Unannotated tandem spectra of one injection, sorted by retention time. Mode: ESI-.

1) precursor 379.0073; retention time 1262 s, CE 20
vs (> 70 %)	224.994 / 272.983 / 278.991 / 298.995
s (30–70 %)	171.986 / 174.982 / 180.988 / 255.026 / 310.990 / 311.165 / 338.982 / 359.015
m (10–30 %)	105.939 / 231.004 / 253.004 / 257.109 / 265.176 / 314.983 / 315.000 / 331.000
w (≤ 10 %)	139.104 / 182.140 / 185.136 / 254.135 / 257.711 / 273.058 / 277.830 / 295.140 / 312.249 / 316.045 / 324.363 / 354.418 / 362.801

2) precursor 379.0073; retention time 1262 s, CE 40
vs (> 70 %)	110.993 / 230.990 / 234.996 / 256.982 / 290.984
s (30–70 %)	183.014 / 250.993 / 252.988 / 357.228
m (10–30 %)	126.093 / 142.094 / 159.865 / 166.101 / 201.209 / 228.144 / 240.980 / 257.272 / 286.320 / 287.338 / 289.991 / 310.280 / 337.038 / 355.770 / 376.875
w (≤ 10 %)	109.890 / 145.885 / 168.010 / 175.939 / 232.215 / 280.688 / 290.725 / 294.072 / 316.045 / 354.112 / 368.859 / 372.930

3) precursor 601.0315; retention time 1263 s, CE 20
vs (> 70 %)	113.062 / 173.000 / 237.147 / 259.020 / 312.998 / 396.990 / 437.002 / 473.009 / 487.055
s (30–70 %)	204.989 / 212.977 / 231.022 / 255.192 / 280.994 / 325.019 / 335.006 / 340.292 / 340.911 / 351.977 / 364.978 / 376.983 / 390.975 / 392.986 / 393.011 / 394.988 / 399.010 / 407.008 / 420.045 / 420.982 / 440.973 / 441.027 / 457.001 / 458.975 / 541.007 / 541.298 / 561.033

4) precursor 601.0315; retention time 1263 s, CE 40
vs (> 70 %)	326.991
s (30–70 %)	123.011 / 123.081 / 136.985 / 141.048 / 145.009 / 161.134 / 165.063 / 166.985 / 243.989 / 246.016 / 248.996 / 256.970 / 292.994 / 299.180 / 308.989 / 322.996 / 376.988 / 387.007 / 420.990 / 491.856 / 513.202
m (10–30 %)	150.065 / 191.982 / 212.003 / 217.008 / 224.978 / 320.993 / 329.005 / 334.995 / 355.284 / 368.987 / 399.047 / 412.979 / 432.999 / 462.654

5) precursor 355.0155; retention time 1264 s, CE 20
vs (> 70 %)	211.996 / 294.995
s (30–70 %)	154.989 / 156.901 / 180.987 / 204.991 / 207.006 / 231.005 / 247.019 / 283.103 / 293.287
m (10–30 %)	252.231 / 257.041 / 277.083 / 280.889 / 320.861 / 338.201
w (≤ 10 %)	105.867 / 118.936 / 119.889 / 130.853 / 162.123 / 163.157 / 167.979 / 226.236 / 238.820 / 248.003 / 280.240 / 283.831 / 286.738 / 297.061 / 309.364 / 325.942 / 328.817 / 332.242 / 345.852

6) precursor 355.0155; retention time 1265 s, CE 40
vs (> 70 %)	140.994
s (30–70 %)	128.995
m (10–30 %)	179.006 / 179.997 / 187.020 / 234.982 / 250.982 / 274.994 / 277.011
w (≤ 10 %)	148.191 / 192.985 / 329.076

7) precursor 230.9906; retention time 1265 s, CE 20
vs (> 70 %)	190.991
s (30–70 %)	161.001 / 210.967
m (10–30 %)	210.981
w (≤ 10 %)	118.871 / 174.218 / 188.131 / 209.846 / 222.771

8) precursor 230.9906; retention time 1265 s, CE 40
vs (> 70 %)	104.024
m (10–30 %)	173.841
w (≤ 10 %)	100.981 / 125.874 / 160.168 / 183.850 / 197.796 / 198.163 / 201.031 / 214.103 / 225.227 / 228.805

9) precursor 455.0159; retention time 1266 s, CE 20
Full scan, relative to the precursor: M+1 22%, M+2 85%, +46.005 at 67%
vs (> 70 %)	180.990 / 323.075 / 340.071
s (30–70 %)	112.981 / 201.991 / 216.990 / 245.061 / 290.987 / 310.988 / 347.019 / 351.329 / 374.983 / 421.374
m (10–30 %)	125.096 / 267.975 / 308.995 / 330.992 / 352.975 / 452.886
w (≤ 10 %)	118.909 / 133.897 / 235.144 / 290.823 / 312.181 / 323.987 / 324.851 / 328.975 / 371.227 / 375.042 / 388.388 / 437.373 / 439.980 / 445.202 / 447.707 / 451.238 / 452.686

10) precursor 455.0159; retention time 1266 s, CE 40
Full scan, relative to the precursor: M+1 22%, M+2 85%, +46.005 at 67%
vs (> 70 %)	187.035 / 250.991 / 290.982
s (30–70 %)	170.980 / 214.986 / 240.990 / 274.016 / 283.021 / 286.995 / 318.758 / 409.407
m (10–30 %)	165.001 / 220.985 / 275.009 / 278.984 / 283.211 / 283.760 / 344.979
w (≤ 10 %)	115.926 / 137.852 / 169.872 / 177.098 / 236.762 / 246.740 / 261.987 / 262.038 / 263.006 / 269.167 / 302.122 / 339.193 / 389.279 / 389.938 / 401.125 / 409.335 / 428.432 / 430.457

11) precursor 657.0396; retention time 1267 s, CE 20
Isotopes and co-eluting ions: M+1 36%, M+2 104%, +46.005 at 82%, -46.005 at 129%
vs (> 70 %)	226.990 / 342.976 / 355.031 / 456.280
s (30–70 %)	220.999 / 244.990 / 249.995 / 252.260 / 268.999 / 369.014 / 376.995 / 387.018 / 393.017 / 394.995 / 395.714 / 404.989 / 405.014 / 408.986 / 415.010 / 420.992 / 426.982 / 432.994 / 448.991 / 478.977 / 489.092 / 492.989 / 493.017 / 494.973 / 504.931 / 507.028 / 513.034 / 517.027 / 532.983 / 553.043 / 573.007 / 637.016

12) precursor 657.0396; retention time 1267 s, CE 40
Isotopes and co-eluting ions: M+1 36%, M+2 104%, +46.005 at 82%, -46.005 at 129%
vs (> 70 %)	386.987
s (30–70 %)	106.039 / 194.986 / 209.004 / 256.982 / 292.984 / 306.975 / 318.987 / 373.987 / 380.974 / 384.966 / 390.975 / 495.011 / 516.988
m (10–30 %)	151.019 / 228.985 / 248.996 / 288.981 / 293.042 / 298.022 / 298.981 / 323.012 / 338.985 / 354.999 / 358.794 / 364.996 / 376.957 / 376.982 / 385.014 / 391.017 / 403.040 / 405.014 / 413.001 / 423.023 / 434.974 / 548.602

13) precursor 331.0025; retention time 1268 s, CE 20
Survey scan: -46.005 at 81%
vs (> 70 %)	101.021 / 143.065 / 226.997 / 244.985
s (30–70 %)	214.994 / 223.037
m (10–30 %)	100.946 / 108.984 / 147.000 / 192.170
w (≤ 10 %)	104.971 / 114.054 / 122.858 / 126.953 / 132.957 / 140.106 / 152.853 / 168.854 / 179.214 / 195.845 / 217.197 / 223.073 / 242.196 / 243.075 / 245.807 / 265.793 / 274.871 / 283.696 / 287.692 / 291.082 / 291.950 / 309.301

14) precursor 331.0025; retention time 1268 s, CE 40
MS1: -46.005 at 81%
vs (> 70 %)	106.995
s (30–70 %)	107.039 / 159.005 / 159.053 / 198.095 / 214.991 / 216.994
m (10–30 %)	195.131
w (≤ 10 %)	100.950 / 104.136 / 114.913 / 118.031 / 138.883 / 158.177 / 169.189 / 170.836 / 177.015 / 197.176 / 206.136 / 224.227 / 279.920 / 300.239 / 317.846

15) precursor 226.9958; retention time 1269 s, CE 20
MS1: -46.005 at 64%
vs (> 70 %)	140.996
w (≤ 10 %)	122.142 / 125.052 / 139.174 / 144.959 / 165.997 / 190.060 / 208.862

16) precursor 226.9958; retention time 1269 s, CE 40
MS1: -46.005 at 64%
vs (> 70 %)	163.065
m (10–30 %)	220.884
w (≤ 10 %)	102.007 / 128.860 / 143.014 / 148.983 / 154.064 / 161.032 / 163.001 / 171.034 / 180.193 / 188.839 / 218.868

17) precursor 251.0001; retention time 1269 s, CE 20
vs (> 70 %)	144.989
s (30–70 %)	186.995
m (10–30 %)	109.999 / 159.079 / 191.919
w (≤ 10 %)	121.007 / 121.099 / 124.955 / 145.014 / 152.810 / 155.080 / 164.978 / 167.097 / 169.945 / 177.992 / 187.024 / 191.054 / 196.019 / 197.787 / 215.255 / 216.854 / 246.931 / 249.160 / 249.264

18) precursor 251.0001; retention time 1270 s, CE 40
vs (> 70 %)	104.992 / 116.996
w (≤ 10 %)	115.862 / 132.137 / 132.881 / 134.856 / 142.080 / 147.912 / 152.153 / 195.171 / 209.122 / 222.803 / 230.919 / 232.289 / 245.769

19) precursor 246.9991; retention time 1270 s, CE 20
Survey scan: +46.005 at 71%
vs (> 70 %)	206.986
s (30–70 %)	128.995 / 140.997
m (10–30 %)	148.094 / 172.063 / 181.914 / 182.891
w (≤ 10 %)	100.023 / 102.095 / 105.914 / 109.886 / 117.145 / 124.940 / 139.161 / 149.901 / 152.995 / 154.124 / 155.157 / 155.990 / 161.902 / 163.143 / 163.997 / 164.863 / 166.962 / 169.056 / 170.099 / 172.958 / 173.128 / 173.141 / 180.964 / 188.119 / 191.948 / 194.917 / 200.938 / 203.147 / 226.979

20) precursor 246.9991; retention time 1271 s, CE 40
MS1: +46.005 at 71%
vs (> 70 %)	128.994
s (30–70 %)	113.979 / 159.006 / 178.987 / 217.156 / 219.843
m (10–30 %)	102.078 / 107.080 / 113.898 / 115.077 / 119.057 / 122.027 / 122.830 / 147.857 / 181.821 / 192.816 / 192.917 / 195.004 / 242.986 / 244.186 / 244.914
w (≤ 10 %)	108.867 / 116.068 / 120.106 / 140.172 / 182.142 / 184.229 / 187.061 / 197.229 / 203.120 / 216.956 / 217.829 / 229.224 / 240.009 / 240.230 / 240.904

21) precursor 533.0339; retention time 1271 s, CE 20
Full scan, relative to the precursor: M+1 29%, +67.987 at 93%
vs (> 70 %)	388.985
s (30–70 %)	152.995 / 169.083 / 226.972 / 300.991 / 320.996 / 322.986 / 329.004
m (10–30 %)	199.095 / 288.990 / 293.064 / 317.040 / 331.264 / 340.984 / 342.985 / 343.017 / 346.998 / 350.004 / 358.157 / 363.000 / 364.984 / 368.993 / 369.012 / 403.988 / 409.367 / 432.968 / 475.294 / 514.295
w (≤ 10 %)	187.949 / 267.235 / 291.022 / 318.970 / 329.353 / 369.908 / 476.348 / 533.031

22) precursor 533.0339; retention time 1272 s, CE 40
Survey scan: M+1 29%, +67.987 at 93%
vs (> 70 %)	190.993
s (30–70 %)	102.997 / 173.082 / 224.994 / 226.003 / 256.976 / 263.024 / 278.991 / 280.995 / 285.034 / 302.987 / 303.011 / 308.992 / 333.975 / 372.060
m (10–30 %)	106.980 / 118.989 / 222.218 / 235.000 / 266.969 / 268.995 / 288.993 / 290.986 / 297.001 / 314.983 / 340.982 / 348.996 / 364.996 / 365.986
w (≤ 10 %)	229.010 / 257.019 / 266.151 / 299.348 / 318.994 / 369.233 / 477.912

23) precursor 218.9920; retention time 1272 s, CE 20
vs (> 70 %)	104.993 / 178.990 / 198.982
s (30–70 %)	128.991 / 132.990
m (10–30 %)	176.932 / 204.258
w (≤ 10 %)	108.100 / 116.109 / 124.874 / 132.037 / 134.046 / 134.965 / 135.977 / 136.968 / 137.954 / 147.908 / 157.103 / 161.191 / 163.103 / 164.166 / 165.215 / 176.123 / 180.086 / 180.925 / 190.952 / 194.883 / 197.923 / 207.030 / 211.027 / 212.955 / 215.032

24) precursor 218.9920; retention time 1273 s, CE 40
vs (> 70 %)	200.170
s (30–70 %)	113.861 / 122.935 / 143.839 / 162.797 / 174.071 / 175.027 / 183.804 / 190.028 / 213.163
m (10–30 %)	103.958 / 109.842 / 119.882 / 136.066 / 138.985 / 150.118 / 163.192 / 164.982 / 176.003 / 184.958 / 187.852 / 191.096

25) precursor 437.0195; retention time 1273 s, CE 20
vs (> 70 %)	238.991 / 272.994 / 290.987 / 356.982
s (30–70 %)	221.035 / 252.990 / 263.012 / 266.985 / 293.000
m (10–30 %)	208.880 / 209.912 / 265.709 / 269.022 / 288.037 / 307.299 / 312.991 / 314.958 / 334.161 / 374.052 / 396.993 / 416.974
w (≤ 10 %)	102.989 / 142.089 / 160.058 / 183.965 / 206.251 / 230.903 / 253.233 / 282.333 / 288.058 / 300.884 / 323.812 / 346.719 / 354.819 / 357.049 / 378.178

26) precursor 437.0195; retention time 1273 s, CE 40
vs (> 70 %)	186.987 / 216.989
s (30–70 %)	114.999 / 194.976 / 212.996 / 244.999 / 252.988 / 303.198 / 305.012 / 328.999 / 361.266 / 419.268
m (10–30 %)	135.892 / 191.011 / 205.075 / 266.979 / 269.279 / 306.994 / 335.744 / 342.421
w (≤ 10 %)	118.111 / 136.046 / 139.145 / 154.811 / 169.121 / 191.125 / 246.282 / 321.027 / 337.001 / 350.927 / 359.063 / 374.139 / 385.133 / 410.877 / 412.386 / 431.279

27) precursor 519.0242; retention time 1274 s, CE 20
vs (> 70 %)	216.990 / 248.997 / 294.977 / 310.998 / 334.968 / 354.988 / 368.992 / 519.029
s (30–70 %)	112.014 / 112.980 / 127.039 / 207.006 / 229.004 / 230.988 / 240.007 / 259.115 / 286.969 / 287.982 / 307.001 / 314.984 / 328.989 / 334.986 / 337.000 / 351.097 / 352.964 / 371.054 / 373.972 / 386.966 / 388.979 / 395.012 / 439.018 / 478.956
m (10–30 %)	232.984 / 315.062 / 340.982 / 415.018

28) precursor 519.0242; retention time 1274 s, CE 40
vs (> 70 %)	130.994 / 284.990
s (30–70 %)	112.985 / 147.003 / 152.999 / 156.989 / 200.992 / 215.017 / 223.021 / 237.013 / 241.047 / 248.998 / 264.991 / 303.007 / 334.995 / 338.979 / 376.980 / 388.979 / 403.051 / 408.981 / 431.397
m (10–30 %)	209.769 / 253.005 / 262.993 / 264.022 / 297.001 / 304.991 / 306.975 / 351.001 / 359.037 / 378.699 / 424.827 / 473.280 / 484.219
w (≤ 10 %)	280.828 / 384.043

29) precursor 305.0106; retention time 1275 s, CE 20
vs (> 70 %)	190.991 / 237.107
s (30–70 %)	214.986 / 220.985 / 244.983
m (10–30 %)	163.912 / 178.996 / 216.993 / 248.995 / 267.258
w (≤ 10 %)	152.823 / 185.988 / 186.173 / 187.095 / 195.845 / 237.153 / 244.191 / 249.027 / 257.030 / 258.887 / 261.099 / 273.805 / 294.878 / 294.943

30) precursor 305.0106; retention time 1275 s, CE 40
vs (> 70 %)	140.997 / 176.997 / 209.826
s (30–70 %)	149.055 / 214.837
m (10–30 %)	128.997 / 169.107 / 194.987 / 202.899
w (≤ 10 %)	119.973 / 141.956 / 150.870 / 150.908 / 161.045 / 161.129 / 201.940 / 209.878 / 209.917 / 209.977 / 214.991 / 218.989 / 254.175 / 256.145 / 262.944 / 266.156 / 270.747 / 285.937 / 292.923 / 293.322

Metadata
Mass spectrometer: Agilent 6560 Ion Mobility
Run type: pooled QC
Method: negative mode, DDA, reversed phase lipidomics
This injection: chromatography: Reversed phase; Thermo Hypersil GOLD aQ (100 x 2.1mm,1.9um); material: Kidney
Data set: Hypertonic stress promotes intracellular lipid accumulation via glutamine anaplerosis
